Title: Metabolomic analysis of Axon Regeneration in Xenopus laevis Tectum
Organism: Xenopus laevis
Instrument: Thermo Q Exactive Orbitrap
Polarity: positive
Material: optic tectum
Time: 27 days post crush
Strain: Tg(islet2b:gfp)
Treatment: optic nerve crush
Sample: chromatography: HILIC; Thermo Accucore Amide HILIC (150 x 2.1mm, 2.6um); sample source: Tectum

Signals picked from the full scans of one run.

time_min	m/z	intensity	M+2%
0.94	619.3798	1.0e5	-
0.94	298.3459	1.0e5	-
0.94	773.4426	1.0e5	-
0.94	445.2912	1.0e5	-
0.94	607.3801	1.0e5	-
0.94	71.0820	1.0e5	-
0.94	370.3669	9.9e4	-
0.94	444.3069	9.9e4	-
0.94	669.4160	9.8e4	-
0.94	327.3804	9.8e4	-
0.94	312.3614	9.8e4	-
0.94	308.2422	9.7e4	-
0.94	600.4662	9.6e4	-
0.94	500.2989	9.6e4	-
0.94	763.4215	9.6e4	-
0.94	946.7733	9.5e4	-
0.94	691.4577	9.5e4	-
0.94	503.3537	9.4e4	-
0.94	215.1249	9.4e4	-
0.94	487.3228	9.4e4	-
0.94	240.9665	9.2e4	-
0.94	698.5337	9.2e4	-
0.94	489.3383	9.0e4	-
0.94	598.4501	8.9e4	-
0.94	415.2806	8.9e4	-
0.94	654.4400	8.9e4	-
0.94	319.2816	8.7e4	-
0.94	278.1167	8.7e4	-
0.94	713.4426	8.4e4	-
0.94	747.4474	8.4e4	-
0.94	220.0898	8.2e4	-
0.94	480.2886	8.2e4	-
0.94	417.2599	8.1e4	-
0.94	352.3047	8.1e4	-
0.94	603.4056	8.0e4	-
0.94	97.0763	8.0e4	-
0.94	700.4191	8.0e4	-
0.94	357.2602	7.9e4	-
0.94	328.3200	7.9e4	-
0.94	575.4113	7.8e4	-
0.94	703.3770	7.8e4	-
0.94	482.3673	7.8e4	-
0.94	525.2869	7.8e4	-
0.94	501.2180	7.8e4	-
0.94	528.4089	7.8e4	-
0.94	345.2302	7.7e4	-
0.94	391.1924	7.7e4	-
0.94	425.2860	7.6e4	-
0.94	218.1075	7.6e4	-
0.94	289.1402	7.4e4	-
0.94	183.1488	7.4e4	-
0.94	326.2526	7.3e4	-
0.94	573.2963	7.2e4	-
0.99	702.4979	4.3e5	-
0.99	104.1090	1.8e5	-
0.99	751.4789	1.2e5	-
0.99	104.1044	1.2e5	-
0.99	830.5451	1.1e5	-
0.99	106.0395	1.1e5	-
0.99	851.4738	8.7e4	-
1.02	95.0607	5.7e5	-
1.02	121.0162	4.8e5	-
1.02	767.4533	3.5e5	-
1.02	746.5238	3.2e5	-
1.02	87.0921	2.9e5	-
1.02	811.4794	2.4e5	-
1.02	81.9883	2.4e5	-
1.02	497.2344	2.4e5	-
1.02	104.1053	2.3e5	-
1.02	790.5503	2.3e5	-
1.02	284.3214	2.0e5	-
1.02	855.5052	1.7e5	-
1.02	102.0552	1.7e5	-
1.02	512.4144	1.7e5	-
1.02	707.4531	1.6e5	-
1.02	84.0642	1.5e5	-
1.02	834.5761	1.5e5	-
1.02	475.3020	1.5e5	-
1.02	659.4752	1.5e5	-
1.02	795.4839	1.4e5	-
1.02	69.0453	1.4e5	-
1.02	874.5707	1.3e5	-
1.02	633.2961	1.2e5	-
1.02	774.5550	1.1e5	-
1.02	547.3228	1.0e5	-
1.02	807.4482	1.0e5	-
1.02	659.3514	9.9e4	-
1.02	487.3226	9.7e4	-
1.02	818.5811	9.6e4	-
1.02	795.5046	9.6e4	-
1.02	563.3543	9.4e4	-
1.02	331.2080	8.9e4	-
1.02	839.5101	8.9e4	-
1.02	549.3383	8.6e4	-
1.02	720.3550	8.6e4	-
1.02	431.2457	8.6e4	-
1.02	586.4508	8.2e4	-
1.02	239.1235	8.2e4	-
1.02	703.3771	8.0e4	-
1.02	918.5962	7.9e4	-
1.02	687.5065	7.7e4	-
1.02	862.6066	7.7e4	-
1.02	489.3600	7.4e4	-
1.02	895.4997	7.1e4	-
1.02	758.5603	7.0e4	-
1.04	132.0030	2.2e5	-
1.06	195.1222	1.0e5	-
1.06	123.0551	9.8e4	-
1.06	90.9769	8.3e4	-
1.27	103.0949	4.3e5	-
1.27	203.1749	4.2e5	-
1.27	767.4532	3.7e5	-
1.27	641.3643	3.5e5	-
1.27	296.2939	3.3e5	-
1.27	679.4009	3.2e5	-
1.27	421.3160	3.2e5	-
1.27	675.3253	3.1e5	-
1.27	811.4793	3.1e5	-
1.27	509.2861	2.9e5	-
1.27	81.9883	2.8e5	-
1.27	144.9818	2.8e5	-
1.27	398.2402	2.6e5	-
1.27	543.2470	2.5e5	-
1.27	283.3181	2.5e5	-
1.27	855.5050	2.4e5	-
1.27	284.3386	2.1e5	-
1.27	719.3515	1.9e5	-
1.27	264.0914	1.9e5	-
1.27	102.0552	1.8e5	-
1.27	279.0833	1.6e5	-
1.27	330.3145	1.6e5	-
1.27	207.0746	1.6e5	-
1.27	414.2140	1.6e5	-
1.27	730.5292	1.5e5	-
1.27	459.3277	1.5e5	-
1.27	415.3017	1.5e5	-
1.27	571.2990	1.5e5	-
1.27	747.5271	1.5e5	-
1.27	487.3589	1.5e5	-
1.27	179.0633	1.5e5	-
1.27	429.3174	1.4e5	-
1.27	338.2597	1.4e5	-
1.27	499.2208	1.4e5	-
1.27	356.3149	1.4e5	-
1.27	663.4269	1.3e5	-
1.27	256.2627	1.3e5	-
1.27	598.3413	1.3e5	-
1.27	146.9800	1.3e5	-
1.27	313.3203	1.2e5	-
1.27	306.3056	1.2e5	-
1.27	632.3023	1.2e5	-
1.27	751.4592	1.1e5	-
1.27	533.3436	1.1e5	-
1.27	591.3849	1.1e5	-
1.27	285.2892	1.1e5	-
1.27	473.3434	1.1e5	-
1.27	475.3018	1.1e5	-
1.27	899.5315	1.1e5	-
1.27	459.3068	1.1e5	-
1.27	454.3724	1.1e5	-
1.27	301.0743	1.1e5	-
1.27	280.2991	1.1e5	-
1.27	484.3830	1.1e5	-
1.27	635.4112	1.0e5	-
1.27	271.2736	1.0e5	-
1.27	862.6070	1.0e5	-
1.27	228.2316	9.8e4	-
1.27	563.3540	9.7e4	-
1.27	807.4474	9.7e4	-
1.27	129.1384	9.7e4	-
1.27	795.5045	9.6e4	-
1.27	313.1974	9.6e4	-
1.27	879.6048	9.6e4	-
1.27	186.1848	9.0e4	-
1.27	763.4222	9.0e4	-
1.27	254.2834	8.8e4	-
1.27	437.1922	8.8e4	-
1.27	839.5097	8.7e4	-
1.27	708.5091	8.7e4	-
1.27	461.3470	8.3e4	-
1.27	983.5512	8.3e4	-
1.27	525.2865	8.1e4	-
1.27	214.2159	8.0e4	-
1.27	895.4999	7.9e4	-
1.27	144.1380	7.6e4	-
1.27	875.5738	7.5e4	-
1.27	943.5574	7.5e4	-
1.27	389.2497	7.5e4	-
1.27	445.3337	7.4e4	-
1.27	385.2913	7.4e4	-
1.27	300.3165	7.3e4	-
1.27	480.2887	7.3e4	-
1.27	575.3749	7.3e4	-
1.27	531.3851	7.2e4	-
1.27	407.1665	7.0e4	-
1.30	549.3381	7.0e4	-
1.32	342.3356	7.0e5	-
1.32	233.2006	6.8e5	-
1.32	353.1442	6.1e5	-
1.32	349.1821	5.9e5	-
